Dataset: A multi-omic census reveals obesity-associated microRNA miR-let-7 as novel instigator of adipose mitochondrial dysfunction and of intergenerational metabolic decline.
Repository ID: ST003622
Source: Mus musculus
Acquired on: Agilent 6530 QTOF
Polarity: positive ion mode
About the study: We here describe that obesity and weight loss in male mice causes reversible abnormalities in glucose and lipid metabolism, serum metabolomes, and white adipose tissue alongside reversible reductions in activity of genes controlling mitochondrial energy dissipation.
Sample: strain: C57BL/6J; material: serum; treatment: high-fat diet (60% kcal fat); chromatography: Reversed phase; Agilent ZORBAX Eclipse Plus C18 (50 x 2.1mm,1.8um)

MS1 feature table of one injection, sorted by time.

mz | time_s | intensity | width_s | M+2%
270.316 | 501 | 7.7e2 | 2 | -
302.300 | 501 | 7.5e2 | 2 | -
274.273 | 502 | 2.6e3 | 1 | -
298.347 | 502 | 2.1e3 | 2 | -
230.249 | 502 | 2.0e3 | 2 | -
332.330 | 502 | 1.8e3 | 3 | -
331.212 | 502 | 1.4e3 | 3 | -
272.263 | 502 | 1.2e3 | 1 | -
478.324 | 502 | 9.8e2 | 1 | -
362.336 | 502 | 8.1e2 | 2 | -
460.296 | 502 | 7.9e2 | 2 | -
438.382 | 502 | 6.7e2 | 2 | -
402.355 | 502 | 7.3e2 | 2 | -
458.280 | 503 | 1.8e3 | 18 | -
118.086 | 503 | 1.5e3 | 4 | -
459.279 | 503 | 9.4e2 | 9 | -
448.344 | 503 | 6.9e2 | 3 | -
121.140 | 504 | 1.7e3 | 6 | -
894.484 | 504 | 9.6e2 | 9 | -
645.465 | 504 | 7.3e2 | 3 | -
312.364 | 504 | 1.5e3 | 1 | -
100.155 | 504 | 8.8e2 | 5 | -
997.694 | 504 | 8.2e2 | 7 | -
426.315 | 504 | 7.6e2 | 4 | -
114.068 | 505 | 1.3e3 | 10 | -
901.439 | 505 | 7.6e2 | 2 | -
471.275 | 505 | 7.4e2 | 2 | -
766.529 | 505 | 7.6e2 | 7 | -
388.393 | 505 | 2.2e3 | 2 | -
242.928 | 505 | 1.2e3 | 3 | -
393.302 | 506 | 8.0e2 | 4 | -
178.122 | 506 | 7.2e2 | 2 | -
335.223 | 506 | 9.7e2 | 2 | -
456.308 | 506 | 6.9e2 | 3 | -
293.175 | 506 | 4.2e3 | 57 | -
71.086 | 506 | 3.6e3 | 64 | -
405.298 | 506 | 1.1e3 | 6 | -
121.139 | 507 | 1.7e3 | 14 | -
257.303 | 507 | 8.2e2 | 9 | -
438.375 | 507 | 7.2e2 | 4 | -
